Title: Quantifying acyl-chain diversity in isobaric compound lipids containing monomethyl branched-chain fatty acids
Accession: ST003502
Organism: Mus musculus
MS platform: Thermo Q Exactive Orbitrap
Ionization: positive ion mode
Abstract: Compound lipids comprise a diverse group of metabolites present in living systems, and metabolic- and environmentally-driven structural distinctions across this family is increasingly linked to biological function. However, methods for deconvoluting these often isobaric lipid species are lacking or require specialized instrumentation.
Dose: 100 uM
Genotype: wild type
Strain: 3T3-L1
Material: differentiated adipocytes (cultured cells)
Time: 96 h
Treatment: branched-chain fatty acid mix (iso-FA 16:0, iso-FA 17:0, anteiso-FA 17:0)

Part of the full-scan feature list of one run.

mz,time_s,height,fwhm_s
892.8274,1698,5.2e5,6
909.8658,1699,3.1e5,9
563.5393,1700,8.3e5,9
870.7962,1700,5.4e5,9
864.8378,1701,2.8e6,10
591.5707,1701,1.1e6,12
847.8106,1701,3.6e5,9
824.7681,1701,3.7e6,2
834.7542,1701,3.1e6,2
808.7384,1701,2.3e6,2
862.7855,1701,2.3e6,2
864.7994,1701,2.2e6,2
876.8008,1701,2.0e6,2
794.7228,1701,1.7e6,2
878.8149,1701,1.5e6,2
810.7532,1701,1.5e6,2
846.7543,1701,1.5e6,3
818.7231,1701,1.5e6,2
806.7231,1701,1.4e6,2
986.9107,1701,1.3e6,11
874.7855,1701,1.1e6,2
796.7375,1701,1.1e6,2
792.7073,1701,1.0e6,2
890.8153,1701,8.5e5,2
869.7929,1701,8.5e5,9
892.8302,1701,7.7e5,2
832.7387,1701,7.0e5,2
904.8307,1701,6.6e5,3
860.7699,1701,6.6e5,2
906.8451,1701,6.3e5,3
780.7068,1701,4.8e5,3
902.8155,1701,4.3e5,2
549.4880,1701,4.0e5,3
577.5188,1701,4.0e5,12
564.5426,1701,3.9e5,8
888.8011,1701,3.7e5,2
732.5530,1701,3.6e5,3
782.7218,1701,3.3e5,2
766.6912,1701,3.0e5,3
894.8475,1702,2.1e6,9
988.9192,1704,5.0e5,11
912.8524,1704,3.6e5,7
965.8505,1707,4.7e5,10
579.5347,1708,3.6e5,7
908.9012,1708,3.6e5,7
565.5550,1709,3.3e6,8
838.8219,1709,2.7e6,7
537.5235,1709,1.4e6,8
843.7771,1709,9.8e5,7
821.7955,1710,4.1e5,8
613.5705,1711,6.1e5,7
886.8373,1712,1.5e6,7
865.8039,1712,1.2e6,4
891.8237,1712,5.3e5,5
551.5036,1712,4.9e5,10
939.8349,1712,4.1e5,21
853.7259,1712,3.2e5,4
855.7404,1712,3.2e5,4
825.6945,1712,3.1e5,15
878.8538,1713,6.2e5,10
369.3512,1714,2.2e6,6
673.5890,1714,3.7e5,6
975.9141,1718,6.5e5,8
551.5392,1719,4.7e5,9
852.8376,1721,8.6e5,7
579.5707,1721,6.7e5,9
850.7848,1722,3.3e6,5
836.7696,1722,3.0e6,5
820.7385,1722,3.0e6,5
848.7696,1722,2.9e6,6
824.7685,1722,2.4e6,6
834.7542,1722,1.9e6,5
864.8002,1722,1.6e6,6
808.7383,1722,1.5e6,6
862.7857,1722,1.5e6,5
876.8011,1722,1.3e6,6
846.7542,1722,1.1e6,5
794.7228,1722,1.0e6,6
818.7229,1722,1.0e6,5
878.8143,1722,8.8e5,6
806.7231,1722,8.8e5,5
874.7857,1722,6.5e5,5
792.7068,1722,6.4e5,5
811.7577,1722,5.1e5,5
832.7386,1722,4.4e5,5
904.8306,1722,4.4e5,5
860.7697,1722,3.8e5,6
891.8201,1722,3.5e5,6
901.8561,1723,3.2e5,7
900.8527,1724,4.5e5,7
822.7538,1726,3.7e6,4
934.8795,1726,3.5e6,21
850.7849,1726,3.4e6,4
836.7694,1726,2.8e6,4
848.7697,1726,2.5e6,4
820.7385,1726,2.5e6,4
824.7686,1726,2.3e6,4
864.8004,1726,1.6e6,4
834.7543,1726,1.5e6,4
876.8008,1726,1.3e6,4
